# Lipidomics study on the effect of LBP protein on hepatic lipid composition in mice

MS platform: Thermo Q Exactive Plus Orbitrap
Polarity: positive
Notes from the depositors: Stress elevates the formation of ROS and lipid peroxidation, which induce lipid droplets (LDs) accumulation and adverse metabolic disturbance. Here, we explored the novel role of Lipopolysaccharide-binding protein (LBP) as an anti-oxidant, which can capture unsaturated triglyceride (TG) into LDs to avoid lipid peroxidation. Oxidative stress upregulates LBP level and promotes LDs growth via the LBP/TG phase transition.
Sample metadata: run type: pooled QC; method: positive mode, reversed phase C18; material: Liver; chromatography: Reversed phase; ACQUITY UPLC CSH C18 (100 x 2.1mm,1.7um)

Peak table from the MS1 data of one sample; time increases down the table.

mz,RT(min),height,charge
337.275,10.67,6.7e6,-
1604.165,10.67,4.6e6,1
684.559,10.67,4.5e6,-
599.507,10.67,2.9e6,-
773.591,10.67,2.1e6,-
662.575,10.69,5.8e6,1
771.641,10.69,3.5e6,1
209.151,10.69,2.4e6,-
1580.166,10.70,7.1e6,1
1482.910,10.70,3.7e6,1
1602.148,10.70,1.7e6,1
1622.214,10.70,1.5e6,1
1648.227,10.73,7.4e6,1
850.576,10.73,4.6e6,1
1647.214,10.73,3.2e6,-
301.546,10.73,2.4e6,-
1598.217,10.73,2.4e6,1
203.158,10.75,1.0e7,2
203.402,10.75,8.7e6,-
203.408,10.75,5.4e6,-
812.212,10.75,1.8e6,-
813.050,10.75,1.7e6,-
1572.199,10.75,1.6e6,1
1636.227,10.75,1.2e6,-
355.285,10.75,7.0e5,-
328.322,10.75,6.9e5,-
1586.216,10.76,3.5e6,1
710.575,10.76,3.5e6,1
1578.152,10.76,2.3e6,1
1473.925,10.76,2.1e6,1
1456.894,10.78,6.8e6,1
1519.160,10.78,2.8e6,-
1589.178,10.78,2.8e6,-
1564.171,10.78,1.0e6,-
603.538,10.80,6.0e6,1
1512.102,10.80,4.5e6,1
1520.104,10.80,3.9e6,1
1496.110,10.80,2.2e6,-
845.677,10.80,2.0e6,1
1530.153,10.80,1.1e6,1
1550.120,10.80,9.8e5,1
540.538,10.82,6.2e6,1
1510.088,10.82,3.8e6,1
1478.877,10.82,2.6e6,1
1568.170,10.82,2.2e6,1
892.303,10.82,1.7e6,1
798.545,10.82,1.3e6,-
831.663,10.82,1.2e6,-
206.152,10.82,1.2e6,-
782.511,10.82,9.4e5,-
206.157,10.82,6.4e5,-
206.403,10.82,5.9e5,-
200.152,10.82,5.8e5,-
293.212,10.82,4.5e5,-
797.658,10.84,2.4e6,1
850.634,10.84,2.2e6,1
452.484,10.84,8.7e5,-
277.217,10.84,4.6e5,-
846.602,10.86,8.8e6,1
822.602,10.86,4.5e6,1
742.576,10.86,4.3e6,1
788.522,10.86,1.3e6,-
828.555,10.86,1.0e6,1
391.286,10.86,4.7e5,-
829.683,10.86,4.7e5,-
632.530,10.86,4.4e5,-
591.500,10.86,4.2e5,-
858.601,10.86,3.9e5,-
608.528,10.88,5.2e6,1
613.483,10.88,3.8e6,1
862.635,10.88,3.7e6,-
864.649,10.88,1.9e6,1
833.590,10.88,1.2e6,-
726.546,10.88,8.2e5,-
765.581,10.88,3.6e5,-
756.556,10.90,8.8e5,-
856.587,10.90,6.0e5,1
830.569,10.90,4.1e5,-
313.275,10.91,9.1e6,1
641.518,10.91,7.3e6,1
1073.314,10.91,4.4e6,1
1072.313,10.91,3.9e6,-
311.238,10.91,1.1e6,-
731.487,10.91,9.4e5,1
1304.009,10.91,9.0e5,-
672.560,10.91,7.2e5,-
623.506,10.91,6.5e5,-
274.275,10.91,4.5e5,-
639.499,10.93,7.6e6,1
832.587,10.93,2.6e6,-
740.526,10.93,2.3e6,-
385.275,10.93,1.7e6,-
655.474,10.93,9.0e5,1
742.540,10.93,7.4e5,-
742.637,10.93,5.0e5,-
874.789,10.93,4.6e5,-
1307.024,10.93,4.4e5,-
339.291,10.95,4.5e6,1
822.641,10.95,3.0e6,1
508.583,10.95,5.1e5,-
300.146,10.95,3.9e5,-
705.489,10.97,8.0e6,1
778.576,10.97,7.2e6,1
818.607,10.97,3.7e6,1
804.554,10.97,3.1e6,1
667.533,10.97,2.6e6,1
710.575,10.97,1.4e6,-
711.573,10.97,1.3e6,-
800.562,10.97,1.3e6,1
601.483,10.97,1.3e6,1
596.528,10.97,1.0e6,1
715.529,10.97,8.5e5,1
584.564,10.97,6.3e5,-
844.623,10.97,5.8e5,-
826.536,10.97,5.8e5,-
757.502,10.97,5.1e5,-
299.259,10.97,3.5e5,-
754.578,10.99,3.8e6,1
770.608,10.99,1.7e6,-
552.537,11.01,1.1e6,-
574.519,11.01,9.5e5,-
534.526,11.01,7.7e5,1
766.614,11.03,6.0e6,1
816.555,11.03,5.8e6,1
888.651,11.03,3.2e6,1
627.499,11.03,1.8e6,1
780.591,11.03,1.8e6,1
200.157,11.03,9.5e5,-
890.589,11.03,6.9e5,-
200.402,11.03,5.7e5,-
910.634,11.03,5.6e5,-
200.408,11.03,4.6e5,-
1617.171,11.03,3.5e5,-
860.618,11.05,9.6e6,1
622.544,11.05,3.2e6,1
804.629,11.05,2.8e6,1
200.152,11.05,1.1e6,-
820.599,11.05,1.0e6,-
540.538,11.05,8.9e5,1
1586.117,11.05,7.9e5,1
452.485,11.05,5.9e5,-
209.662,11.05,4.9e5,-
1592.165,11.05,4.8e5,1
850.633,11.05,4.7e5,-
215.662,11.05,4.5e5,-
209.906,11.05,4.5e5,-
643.473,11.05,4.3e5,-
884.617,11.07,8.8e6,1
1540.136,11.07,2.4e6,1
1562.117,11.07,1.2e6,1
629.554,11.07,1.0e6,-
876.592,11.07,8.8e5,1
1632.200,11.07,8.2e5,1
209.655,11.07,7.9e5,-
808.530,11.07,7.9e5,1
900.591,11.07,7.1e5,-
848.657,11.07,7.0e5,1
215.655,11.07,6.6e5,-
871.695,11.07,6.5e5,-
857.678,11.07,4.6e5,1
1655.184,11.07,4.5e5,-
215.906,11.07,4.1e5,-
1585.107,11.07,3.9e5,-
842.675,11.09,2.4e6,1
814.537,11.09,2.0e6,1
902.592,11.09,3.5e5,-
826.636,11.11,4.8e6,1
732.558,11.11,3.7e6,1
1522.125,11.11,1.1e6,1
850.575,11.11,8.7e5,1
203.152,11.11,6.7e5,-
874.701,11.11,5.0e5,-
846.617,11.11,3.7e5,-
256.264,11.11,3.4e5,-
712.240,11.13,1.7e6,-
685.138,11.13,1.5e6,-
713.241,11.13,1.3e6,1
669.183,11.13,1.3e6,1
686.136,11.13,1.3e6,-
301.542,11.13,1.0e6,-
868.692,11.13,8.4e5,1
799.646,11.13,5.9e5,-
1492.892,11.13,5.4e5,-
502.295,11.13,4.9e5,-
1552.133,11.13,4.5e5,1
1178.767,11.13,3.6e5,1
281.249,11.13,3.5e5,-
1574.119,11.13,3.4e5,-
702.547,11.15,5.5e6,1
796.527,11.15,1.9e6,1
1504.116,11.15,1.2e6,1
724.530,11.15,1.1e6,1
760.646,11.15,1.0e6,-
1534.125,11.15,1.0e6,1
327.254,11.15,9.2e5,-
853.681,11.15,8.3e5,-
826.537,11.15,8.2e5,-
1526.101,11.15,5.5e5,-
1564.153,11.15,5.1e5,-
311.223,11.15,4.3e5,-
330.265,11.15,3.7e5,-
313.238,11.15,3.3e5,-
778.578,11.17,8.0e6,1
804.555,11.17,5.2e6,1
716.599,11.17,1.4e6,1
866.654,11.17,6.3e5,-
611.544,11.17,4.7e5,-
550.632,11.17,4.7e5,-
820.529,11.17,4.7e5,-
365.107,11.17,3.7e5,-
301.217,11.19,2.7e6,1
794.607,11.19,1.7e6,1
584.564,11.19,1.3e6,-
845.616,11.19,6.2e5,-
1562.148,11.19,3.5e5,-
728.562,11.21,1.5e6,-
780.554,11.21,1.4e6,1
821.594,11.21,5.7e5,-
691.531,11.23,7.5e6,1
707.507,11.23,1.3e6,-
708.513,11.23,1.1e6,-
563.468,11.23,6.9e5,-
806.638,11.23,4.8e5,-
271.228,11.23,3.5e5,-
800.560,11.25,3.3e6,1
852.574,11.25,2.0e6,-
714.608,11.25,1.3e6,1
523.511,11.25,6.3e5,-
655.474,11.27,5.2e6,1
1401.095,11.27,1.6e6,1
878.591,11.27,1.6e6,1
850.634,11.27,1.4e6,1
1525.203,11.27,1.1e6,-
313.275,11.29,5.9e6,1
617.517,11.29,4.8e6,1
1550.215,11.29,3.0e6,1
742.616,11.29,2.5e6,1
1470.910,11.29,2.1e6,1
848.617,11.29,1.8e6,1
1427.111,11.29,1.7e6,1
704.565,11.29,1.5e6,-
361.275,11.29,1.2e6,-
1492.892,11.29,1.1e6,1
589.483,11.31,3.9e6,1
681.488,11.31,2.7e6,1
688.587,11.31,2.6e6,1
599.506,11.31,2.6e6,1
1209.739,11.31,9.2e5,-
1487.937,11.31,6.5e5,-
1204.784,11.33,4.9e6,1
584.528,11.33,4.4e6,1
643.533,11.33,3.2e6,1
1187.754,11.33,2.6e6,1
301.547,11.33,2.2e6,-
1453.127,11.33,1.4e6,1
1574.268,11.33,1.3e6,-
282.280,11.33,9.5e5,-
202.647,11.33,8.8e5,-
549.490,11.33,6.8e5,-
1169.749,11.33,6.3e5,-
267.196,11.33,5.9e5,-
286.239,11.33,5.9e5,-
202.899,11.33,4.6e5,-
754.579,11.35,7.8e6,1
826.575,11.35,5.8e6,1
1547.259,11.35,4.6e6,1
1598.211,11.35,3.2e6,1
780.596,11.35,2.8e6,-
1602.248,11.35,2.7e6,1
789.020,11.35,2.2e6,1
789.733,11.35,1.6e6,-
301.551,11.35,1.4e6,-
1204.409,11.35,1.3e6,2
202.653,11.35,7.3e5,-
1542.188,11.35,6.6e5,-
1652.264,11.35,5.7e5,-
789.554,11.37,2.9e6,-
811.103,11.37,2.3e6,-
789.512,11.37,1.6e6,-
1608.199,11.37,1.6e6,-
832.656,11.37,1.5e6,-
800.110,11.37,1.2e6,-
766.579,11.37,7.9e5,-
1190.920,11.37,7.8e5,-
687.579,11.39,6.0e6,-
728.562,11.39,4.7e6,1
1626.247,11.39,4.3e6,1
1584.201,11.39,2.3e6,1
301.541,11.39,1.4e6,-
209.655,11.39,1.3e6,-
822.638,11.39,1.2e6,-
734.609,11.39,1.0e6,-
1546.183,11.39,8.7e5,-
209.907,11.39,8.0e5,-
209.912,11.39,6.8e5,-
691.530,11.41,4.0e6,1
818.569,11.41,2.0e6,-
1403.112,11.41,1.9e6,1
886.633,11.41,8.2e5,-
202.920,11.41,5.8e5,-
311.259,11.43,1.8e6,1
780.629,11.43,1.4e6,-
876.591,11.43,1.1e6,-
202.915,11.43,8.2e5,-
842.569,11.43,8.2e5,-
203.166,11.43,4.6e5,-
770.573,11.45,8.1e6,1
792.556,11.45,1.6e6,1
798.640,11.45,1.3e6,1
849.627,11.45,8.3e5,-
845.615,11.45,5.6e5,-
819.604,11.45,3.8e5,-
1210.742,11.45,3.6e5,-
852.592,11.47,1.4e6,-
904.603,11.47,1.4e6,1
823.607,11.47,1.4e6,-
570.530,11.47,1.0e6,1
890.667,11.48,1.1e6,1
466.500,11.48,4.4e5,-
677.515,11.51,7.6e5,-
833.588,11.51,6.1e5,-
781.559,11.51,5.0e5,-
285.222,11.53,5.1e6,1
683.486,11.53,2.3e6,1
672.560,11.53,1.4e6,1
756.555,11.53,5.2e5,-
794.616,11.53,3.4e5,-
841.655,11.55,9.7e6,1
846.641,11.55,5.8e6,1
824.656,11.55,2.1e6,1
677.470,11.55,1.1e6,1
863.636,11.55,9.2e5,-
810.641,11.55,7.7e5,-
828.653,11.55,6.5e5,-
560.504,11.55,6.1e5,-
245.227,11.55,5.2e5,-
868.620,11.55,4.7e5,-
593.517,11.57,6.4e6,1
730.578,11.57,4.8e6,1
538.522,11.57,4.5e6,1
263.238,11.57,1.9e6,-
854.674,11.57,8.7e5,-
1230.798,11.57,7.4e5,-
680.483,11.57,5.8e5,-
753.565,11.57,5.2e5,-
300.146,11.57,4.9e5,-
518.408,11.57,4.4e5,-
217.108,11.57,3.6e5,-
673.456,11.57,3.6e5,-
778.578,11.58,4.5e6,1
800.559,11.58,9.6e5,-
822.640,11.58,9.4e5,1
720.558,11.60,5.7e6,1
1234.024,11.60,5.5e6,1
203.656,11.60,2.6e6,2
852.591,11.60,1.8e6,-
203.662,11.60,1.4e6,-
203.906,11.60,1.3e6,-
780.631,11.60,9.8e5,-
742.540,11.60,8.5e5,-
203.912,11.60,7.3e5,-
1456.143,11.60,4.1e5,-
548.543,11.62,9.3e6,1
588.535,11.62,7.9e6,1
520.511,11.62,9.9e5,-
852.651,11.62,7.1e5,-
445.369,11.62,6.5e5,-
876.649,11.62,5.7e5,-
299.259,11.62,4.0e5,-
1260.039,11.64,8.7e6,1
776.619,11.64,2.3e6,1
709.502,11.64,2.3e6,1
1207.060,11.64,1.7e6,1
301.545,11.64,1.4e6,-
703.486,11.64,1.2e6,-
293.212,11.64,4.6e5,-
730.613,11.64,4.3e5,-
229.145,11.64,3.8e5,-
754.578,11.66,2.3e6,1
876.805,11.68,1.5e6,-
774.597,11.68,1.4e6,1
744.558,11.68,1.4e6,-
764.525,11.68,7.2e5,1
852.805,11.68,7.2e5,-
659.546,11.68,7.0e5,-
684.559,11.68,7.0e5,-
766.541,11.68,6.9e5,-
639.500,11.68,6.9e5,-
801.624,11.68,5.7e5,-
781.559,11.68,5.5e5,-
732.558,11.68,5.4e5,-
833.589,11.68,5.0e5,-
768.555,11.70,1.1e7,1
717.547,11.70,5.4e6,1
712.591,11.70,5.4e6,1
822.605,11.70,3.4e6,1
790.537,11.70,1.8e6,1
605.554,11.70,9.6e5,-
1492.138,11.70,9.5e5,1
740.623,11.70,8.6e5,-
